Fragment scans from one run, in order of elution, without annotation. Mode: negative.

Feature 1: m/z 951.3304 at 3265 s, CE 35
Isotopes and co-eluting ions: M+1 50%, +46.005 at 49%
mz:284.092 ab:35; mz:295.118 ab:81; mz:299.025 ab:143; mz:354.973 ab:47; mz:397.301 ab:106; mz:427.049 ab:30; mz:433.209 ab:1000; mz:639.097 ab:30; mz:907.648 ab:41; mz:933.316 ab:61

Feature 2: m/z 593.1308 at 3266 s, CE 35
mz:269.135 ab:75; mz:284.227 ab:93; mz:285.100 ab:1000; mz:299.183 ab:33; mz:307.182 ab:37; mz:399.102 ab:179; mz:417.237 ab:37; mz:447.139 ab:157; mz:545.184 ab:44; mz:572.216 ab:32; mz:587.167 ab:252

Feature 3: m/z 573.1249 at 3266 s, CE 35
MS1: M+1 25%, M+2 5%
mz:365.141 ab:32; mz:529.152 ab:1000

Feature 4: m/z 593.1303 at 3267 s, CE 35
mz:269.137 ab:60; mz:285.012 ab:1000; mz:299.197 ab:32; mz:307.113 ab:33; mz:399.114 ab:124; mz:447.234 ab:128; mz:545.247 ab:42; mz:587.181 ab:179

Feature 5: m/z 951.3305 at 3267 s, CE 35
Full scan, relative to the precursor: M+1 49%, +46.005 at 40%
mz:284.192 ab:32; mz:295.109 ab:100; mz:299.232 ab:150; mz:307.076 ab:35; mz:355.133 ab:116; mz:397.236 ab:155; mz:426.835 ab:49; mz:433.272 ab:1000; mz:588.410 ab:36; mz:605.300 ab:78; mz:743.363 ab:44; mz:775.521 ab:41; mz:891.410 ab:40

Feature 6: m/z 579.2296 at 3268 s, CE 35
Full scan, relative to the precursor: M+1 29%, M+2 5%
mz:285.079 ab:49; mz:533.268 ab:44; mz:534.690 ab:43; mz:535.350 ab:1000

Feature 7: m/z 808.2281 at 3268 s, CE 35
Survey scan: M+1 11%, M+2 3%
mz:250.200 ab:33; mz:433.277 ab:38; mz:564.034 ab:41; mz:587.857 ab:49; mz:590.234 ab:42; mz:631.222 ab:116; mz:632.453 ab:112; mz:658.832 ab:44; mz:665.136 ab:93; mz:745.467 ab:38; mz:748.424 ab:79; mz:760.248 ab:107; mz:762.375 ab:106; mz:764.171 ab:1000; mz:765.545 ab:32; mz:786.134 ab:147; mz:789.853 ab:228; mz:790.577 ab:69; mz:792.576 ab:83

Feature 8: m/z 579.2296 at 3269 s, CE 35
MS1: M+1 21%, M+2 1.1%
mz:285.014 ab:31; mz:535.287 ab:1000

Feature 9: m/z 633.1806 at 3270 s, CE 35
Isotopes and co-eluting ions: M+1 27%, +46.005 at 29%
mz:545.208 ab:1000; mz:563.281 ab:49

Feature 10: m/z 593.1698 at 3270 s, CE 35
mz:269.188 ab:42; mz:284.252 ab:70; mz:285.041 ab:1000; mz:307.047 ab:32; mz:399.125 ab:68; mz:447.155 ab:158; mz:587.127 ab:112

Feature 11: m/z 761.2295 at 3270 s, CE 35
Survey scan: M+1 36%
mz:269.116 ab:70; mz:270.191 ab:51; mz:587.238 ab:312; mz:588.248 ab:1000; mz:589.202 ab:478; mz:605.349 ab:130; mz:606.234 ab:354; mz:607.303 ab:194

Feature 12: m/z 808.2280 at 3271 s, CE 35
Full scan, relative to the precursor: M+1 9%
mz:250.098 ab:40; mz:315.219 ab:32; mz:372.879 ab:32; mz:404.480 ab:33; mz:451.666 ab:55; mz:489.282 ab:56; mz:522.532 ab:32; mz:589.474 ab:50; mz:609.513 ab:30; mz:613.561 ab:42; mz:625.022 ab:45; mz:631.394 ab:51; mz:632.099 ab:72; mz:665.411 ab:37; mz:666.181 ab:38; mz:672.055 ab:32; mz:711.590 ab:36; mz:717.544 ab:81; mz:718.423 ab:87; mz:720.264 ab:37; mz:729.000 ab:40; mz:738.713 ab:80; mz:746.383 ab:89; mz:759.416 ab:123; mz:760.404 ab:181; mz:763.265 ab:307; mz:764.226 ab:1000; mz:765.157 ab:89; mz:776.366 ab:76; mz:777.414 ab:96; mz:778.696 ab:79; mz:786.368 ab:131; mz:790.033 ab:278; mz:790.784 ab:96

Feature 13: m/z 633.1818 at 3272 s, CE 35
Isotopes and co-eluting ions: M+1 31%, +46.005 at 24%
mz:545.205 ab:1000; mz:563.219 ab:48

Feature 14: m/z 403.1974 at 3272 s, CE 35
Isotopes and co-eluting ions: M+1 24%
mz:241.169 ab:120; mz:249.046 ab:1000

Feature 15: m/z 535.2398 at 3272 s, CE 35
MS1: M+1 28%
mz:157.026 ab:35; mz:160.868 ab:67; mz:174.925 ab:192; mz:191.155 ab:43; mz:317.224 ab:489; mz:331.306 ab:66; mz:373.065 ab:99; mz:391.316 ab:105; mz:413.170 ab:159; mz:417.219 ab:196; mz:431.176 ab:1000; mz:433.200 ab:39; mz:449.313 ab:152; mz:455.162 ab:44; mz:457.462 ab:71; mz:473.130 ab:44; mz:474.650 ab:153; mz:475.359 ab:610; mz:487.504 ab:42; mz:493.302 ab:262; mz:499.214 ab:84; mz:505.357 ab:76; mz:513.280 ab:65; mz:516.732 ab:49; mz:517.338 ab:536

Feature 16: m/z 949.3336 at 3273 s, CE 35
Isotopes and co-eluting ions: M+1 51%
mz:269.207 ab:78; mz:343.365 ab:46; mz:361.417 ab:36; mz:545.233 ab:30; mz:563.484 ab:99; mz:587.319 ab:1000; mz:605.316 ab:952; mz:757.450 ab:43; mz:773.236 ab:62; mz:889.237 ab:358; mz:904.553 ab:38; mz:907.276 ab:38; mz:918.857 ab:53; mz:931.231 ab:285

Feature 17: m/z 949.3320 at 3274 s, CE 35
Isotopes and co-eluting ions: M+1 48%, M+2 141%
mz:267.981 ab:30; mz:269.120 ab:102; mz:587.197 ab:1000; mz:605.169 ab:667; mz:679.305 ab:74; mz:888.433 ab:56; mz:889.388 ab:420; mz:913.296 ab:34; mz:931.348 ab:625

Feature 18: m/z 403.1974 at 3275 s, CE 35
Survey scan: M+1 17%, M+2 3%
mz:241.259 ab:190; mz:248.955 ab:1000

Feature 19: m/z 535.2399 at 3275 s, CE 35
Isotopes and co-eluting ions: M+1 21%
mz:161.058 ab:71; mz:174.958 ab:124; mz:215.206 ab:33; mz:299.220 ab:89; mz:313.703 ab:39; mz:317.225 ab:323; mz:356.216 ab:31; mz:403.353 ab:31; mz:413.404 ab:112; mz:417.424 ab:172; mz:431.213 ab:1000; mz:449.295 ab:261; mz:473.272 ab:81; mz:475.180 ab:555; mz:489.142 ab:42; mz:491.289 ab:95; mz:492.733 ab:199; mz:493.530 ab:461; mz:499.244 ab:72; mz:505.010 ab:75; mz:516.523 ab:45; mz:517.352 ab:588; mz:526.453 ab:54

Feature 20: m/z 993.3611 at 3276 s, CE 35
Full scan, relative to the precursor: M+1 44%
mz:286.119 ab:40; mz:521.235 ab:43; mz:545.191 ab:107; mz:572.201 ab:45; mz:623.369 ab:63; mz:675.393 ab:88; mz:730.272 ab:46; mz:817.642 ab:33; mz:895.539 ab:46; mz:905.113 ab:50; mz:906.589 ab:111; mz:914.117 ab:35; mz:948.792 ab:185; mz:949.407 ab:1000; mz:957.289 ab:105; mz:965.086 ab:39; mz:974.250 ab:63; mz:975.312 ab:36; mz:978.462 ab:36

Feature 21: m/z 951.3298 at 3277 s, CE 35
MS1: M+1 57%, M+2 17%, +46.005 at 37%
mz:284.190 ab:51; mz:285.127 ab:47; mz:295.226 ab:63; mz:296.137 ab:48; mz:299.253 ab:307; mz:354.906 ab:66; mz:356.050 ab:86; mz:397.098 ab:116; mz:398.174 ab:59; mz:426.994 ab:61; mz:428.028 ab:88; mz:433.242 ab:984; mz:434.269 ab:1000; mz:517.165 ab:30; mz:546.299 ab:75; mz:610.170 ab:31; mz:775.815 ab:96; mz:892.397 ab:60; mz:908.239 ab:104; mz:934.189 ab:50

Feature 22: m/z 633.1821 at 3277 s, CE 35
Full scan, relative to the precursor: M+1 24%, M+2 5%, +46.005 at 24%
mz:545.163 ab:603; mz:546.204 ab:1000; mz:563.126 ab:35; mz:564.219 ab:58

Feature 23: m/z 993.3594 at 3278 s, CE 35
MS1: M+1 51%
mz:298.984 ab:64; mz:326.265 ab:65; mz:348.304 ab:48; mz:485.384 ab:34; mz:563.270 ab:31; mz:598.133 ab:36; mz:605.266 ab:59; mz:663.248 ab:76; mz:685.713 ab:49; mz:743.383 ab:49; mz:773.513 ab:45; mz:787.603 ab:43; mz:817.609 ab:95; mz:828.936 ab:65; mz:829.649 ab:39; mz:833.187 ab:55; mz:886.797 ab:50; mz:906.418 ab:35; mz:931.506 ab:74; mz:945.349 ab:43; mz:947.087 ab:53; mz:949.254 ab:1000; mz:957.275 ab:97; mz:975.581 ab:68

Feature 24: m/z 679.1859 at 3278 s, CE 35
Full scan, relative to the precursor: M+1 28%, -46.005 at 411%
mz:453.185 ab:30; mz:503.322 ab:1000; mz:515.270 ab:31; mz:633.258 ab:33; mz:635.129 ab:740; mz:660.577 ab:66; mz:661.366 ab:55

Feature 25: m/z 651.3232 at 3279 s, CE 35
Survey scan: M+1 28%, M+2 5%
mz:457.434 ab:52; mz:475.433 ab:1000; mz:589.296 ab:56; mz:591.457 ab:62; mz:607.153 ab:47; mz:633.350 ab:142

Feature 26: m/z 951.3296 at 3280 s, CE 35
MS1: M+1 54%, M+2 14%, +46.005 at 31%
mz:284.079 ab:111; mz:285.090 ab:55; mz:296.203 ab:36; mz:299.127 ab:182; mz:300.088 ab:72; mz:355.190 ab:203; mz:397.238 ab:124; mz:398.132 ab:60; mz:426.850 ab:59; mz:433.205 ab:779; mz:434.160 ab:1000; mz:458.221 ab:35; mz:476.461 ab:33; mz:776.392 ab:85; mz:862.384 ab:34; mz:908.312 ab:110; mz:934.641 ab:65

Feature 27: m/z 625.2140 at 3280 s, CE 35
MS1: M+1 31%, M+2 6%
mz:181.111 ab:37; mz:225.199 ab:62; mz:285.124 ab:78; mz:373.173 ab:50; mz:399.121 ab:1000; mz:417.112 ab:162; mz:580.116 ab:61; mz:581.228 ab:562; mz:607.294 ab:137

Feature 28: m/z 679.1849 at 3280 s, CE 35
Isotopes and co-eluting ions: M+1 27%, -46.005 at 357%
mz:503.211 ab:1000; mz:515.239 ab:33; mz:607.332 ab:36; mz:617.493 ab:32; mz:634.716 ab:275; mz:635.370 ab:740; mz:646.338 ab:59; mz:660.369 ab:46; mz:661.274 ab:82

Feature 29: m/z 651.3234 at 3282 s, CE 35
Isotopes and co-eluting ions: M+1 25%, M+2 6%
mz:457.341 ab:62; mz:475.349 ab:1000; mz:589.460 ab:56; mz:591.332 ab:60; mz:607.355 ab:62; mz:633.329 ab:151

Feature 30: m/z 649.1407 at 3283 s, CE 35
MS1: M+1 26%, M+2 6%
mz:313.146 ab:201; mz:314.159 ab:121; mz:355.000 ab:128; mz:382.142 ab:86; mz:399.831 ab:92; mz:402.190 ab:90; mz:409.458 ab:91; mz:417.190 ab:127; mz:457.221 ab:121; mz:473.470 ab:252; mz:476.182 ab:100; mz:482.290 ab:88; mz:486.966 ab:118; mz:503.267 ab:72; mz:507.568 ab:74; mz:525.641 ab:144; mz:532.170 ab:490; mz:534.311 ab:124; mz:546.116 ab:103; mz:560.297 ab:153; mz:564.472 ab:67; mz:570.314 ab:282; mz:587.246 ab:93; mz:588.230 ab:101; mz:589.360 ab:253; mz:590.188 ab:148; mz:591.091 ab:90; mz:605.028 ab:647; mz:606.253 ab:1000; mz:608.127 ab:206; mz:614.378 ab:255; mz:618.394 ab:102; mz:628.388 ab:129; mz:631.357 ab:468; mz:632.297 ab:652; mz:634.651 ab:112

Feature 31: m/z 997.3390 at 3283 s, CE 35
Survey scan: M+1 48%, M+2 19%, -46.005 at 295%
mz:353.300 ab:71; mz:391.421 ab:68; mz:409.382 ab:73; mz:433.299 ab:67; mz:450.511 ab:106; mz:486.398 ab:58; mz:545.405 ab:548; mz:546.245 ab:328; mz:547.180 ab:227; mz:563.262 ab:674; mz:564.634 ab:194; mz:565.379 ab:609; mz:569.324 ab:47; mz:673.107 ab:68; mz:727.388 ab:140; mz:751.358 ab:91; mz:762.332 ab:136; mz:775.427 ab:178; mz:833.576 ab:455; mz:834.968 ab:96; mz:835.591 ab:62; mz:859.593 ab:62; mz:861.898 ab:109; mz:937.569 ab:85; mz:948.806 ab:142; mz:953.087 ab:1000; mz:979.240 ab:161

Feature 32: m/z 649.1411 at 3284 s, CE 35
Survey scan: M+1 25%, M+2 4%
mz:313.058 ab:77; mz:344.130 ab:62; mz:473.295 ab:36; mz:588.241 ab:149; mz:589.294 ab:55; mz:603.391 ab:59; mz:604.488 ab:530; mz:605.233 ab:1000; mz:606.235 ab:70; mz:607.252 ab:97; mz:613.211 ab:33; mz:630.240 ab:129; mz:631.273 ab:206

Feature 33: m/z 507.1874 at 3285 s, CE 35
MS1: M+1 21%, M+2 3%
mz:155.115 ab:178; mz:163.062 ab:846; mz:181.067 ab:80; mz:199.141 ab:1000; mz:223.103 ab:100; mz:237.059 ab:34; mz:241.031 ab:500; mz:253.037 ab:183; mz:255.117 ab:32; mz:279.332 ab:56; mz:283.160 ab:590; mz:325.206 ab:38; mz:343.093 ab:806; mz:344.343 ab:54; mz:447.432 ab:32; mz:461.175 ab:101; mz:462.277 ab:52; mz:463.296 ab:68; mz:485.335 ab:30

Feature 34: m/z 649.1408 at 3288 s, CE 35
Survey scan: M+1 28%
mz:313.272 ab:81; mz:343.076 ab:36; mz:344.218 ab:57; mz:523.217 ab:32; mz:560.869 ab:38; mz:587.391 ab:39; mz:588.264 ab:71; mz:589.176 ab:76; mz:602.144 ab:31; mz:603.401 ab:115; mz:604.548 ab:351; mz:605.227 ab:1000; mz:606.358 ab:57; mz:607.103 ab:96; mz:613.257 ab:36; mz:617.315 ab:52; mz:626.685 ab:42; mz:630.294 ab:140; mz:631.284 ab:184

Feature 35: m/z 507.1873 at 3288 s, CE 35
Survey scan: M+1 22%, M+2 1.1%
mz:155.138 ab:187; mz:163.016 ab:951; mz:179.072 ab:31; mz:181.166 ab:47; mz:195.165 ab:47; mz:199.156 ab:1000; mz:213.164 ab:41; mz:223.085 ab:52; mz:241.181 ab:535; mz:253.132 ab:107; mz:255.227 ab:65; mz:283.074 ab:529; mz:343.154 ab:970; mz:344.331 ab:34; mz:345.263 ab:42; mz:461.176 ab:36; mz:462.399 ab:35; mz:463.143 ab:46; mz:485.111 ab:36

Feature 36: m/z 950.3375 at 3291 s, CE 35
mz:300.080 ab:71; mz:415.089 ab:153; mz:565.302 ab:217; mz:588.178 ab:1000; mz:605.302 ab:412; mz:631.279 ab:144; mz:758.456 ab:135; mz:770.552 ab:116; mz:774.674 ab:178; mz:819.232 ab:227; mz:855.936 ab:298; mz:860.573 ab:190; mz:872.440 ab:126; mz:890.439 ab:582; mz:900.520 ab:108; mz:906.161 ab:397; mz:916.660 ab:154; mz:932.514 ab:815

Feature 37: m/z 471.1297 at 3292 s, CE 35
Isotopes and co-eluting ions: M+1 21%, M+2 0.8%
mz:144.989 ab:36; mz:162.971 ab:581; mz:289.224 ab:33; mz:307.138 ab:1000; mz:369.201 ab:30; mz:427.174 ab:569

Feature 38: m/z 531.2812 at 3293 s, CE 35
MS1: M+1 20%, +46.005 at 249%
mz:161.062 ab:82; mz:178.936 ab:116; mz:191.044 ab:236; mz:221.188 ab:36; mz:233.080 ab:121; mz:250.901 ab:53; mz:269.105 ab:49; mz:281.011 ab:54; mz:293.177 ab:245; mz:311.138 ab:38; mz:321.320 ab:31; mz:367.260 ab:48; mz:387.061 ab:55; mz:399.272 ab:1000; mz:429.371 ab:31; mz:449.298 ab:152; mz:485.248 ab:147; mz:487.134 ab:46; mz:489.266 ab:80; mz:508.201 ab:53; mz:513.216 ab:79

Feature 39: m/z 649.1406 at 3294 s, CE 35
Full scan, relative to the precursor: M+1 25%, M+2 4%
mz:284.856 ab:240; mz:293.163 ab:408; mz:313.056 ab:333; mz:314.261 ab:303; mz:341.345 ab:184; mz:360.079 ab:202; mz:383.160 ab:190; mz:385.349 ab:290; mz:415.924 ab:127; mz:442.173 ab:102; mz:456.488 ab:209; mz:471.445 ab:141; mz:473.141 ab:513; mz:474.530 ab:275; mz:487.432 ab:405; mz:491.308 ab:270; mz:516.593 ab:85; mz:517.251 ab:172; mz:531.640 ab:146; mz:532.272 ab:114; mz:544.045 ab:116; mz:548.220 ab:177; mz:552.132 ab:355; mz:560.412 ab:219; mz:561.185 ab:95; mz:587.538 ab:186; mz:589.223 ab:195; mz:603.385 ab:1000; mz:605.105 ab:431; mz:614.185 ab:85; mz:622.109 ab:176; mz:623.104 ab:110; mz:631.243 ab:259; mz:632.699 ab:343; mz:636.388 ab:196; mz:641.273 ab:244

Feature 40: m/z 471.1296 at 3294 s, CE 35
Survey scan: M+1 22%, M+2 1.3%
mz:144.994 ab:56; mz:163.012 ab:666; mz:307.216 ab:1000; mz:369.267 ab:36; mz:383.303 ab:39; mz:427.170 ab:638

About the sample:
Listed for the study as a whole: Petroselinum crispum, blank sample
Instrument: LTQ-FT (Thermo Fisher Scientific)
This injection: tissue: shoot; organism: Petroselinum crispum; cultivar: Paramount
Dataset: LC-MS analysis of parsley
Accession: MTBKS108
